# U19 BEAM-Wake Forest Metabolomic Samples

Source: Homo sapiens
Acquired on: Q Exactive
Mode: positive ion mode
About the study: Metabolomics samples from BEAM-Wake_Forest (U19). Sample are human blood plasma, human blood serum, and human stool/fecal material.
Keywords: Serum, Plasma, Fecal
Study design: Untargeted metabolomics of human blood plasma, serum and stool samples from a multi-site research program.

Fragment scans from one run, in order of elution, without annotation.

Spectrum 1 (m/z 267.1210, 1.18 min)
267.120 999
93.070 118
89.060 106
245.011 101
73.029 100
81.070 96
209.129 96
95.049 94
122.072 93
101.060 90
111.081 85
99.044 82
95.086 81
109.065 78
74.060 70
83.086 68
109.101 64
255.062 62
124.088 62
57.070 60
123.081 59
120.081 58

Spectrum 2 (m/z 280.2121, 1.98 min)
124.040 999
181.086 798
95.049 791
123.055 777
95.086 745
99.044 674
87.044 633
81.070 508
125.096 486
241.038 483
107.086 482
123.081 482
259.049 482
97.065 461
67.055 428
135.081 406
227.128 381
127.076 371
199.098 360
153.091 353
85.065 351
181.122 343

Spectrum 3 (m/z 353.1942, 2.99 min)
353.193 999
99.044 90
109.065 89
153.091 88
95.086 87
123.081 75
125.096 73
107.086 67
93.070 65
59.050 55
139.112 52
111.081 50
95.049 49
83.049 46
335.184 44
165.091 43
125.060 43
149.096 43
135.081 42
97.065 42
81.070 41
121.101 41

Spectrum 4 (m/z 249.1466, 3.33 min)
249.146 999
123.081 119
145.102 105
93.070 105
133.102 105
99.044 100
191.107 96
125.096 92
135.081 91
189.128 89
231.138 88
105.070 86
107.086 85
85.065 85
95.086 85
131.086 82
81.070 78
175.112 77
109.065 74
119.086 71
171.117 69
121.065 66
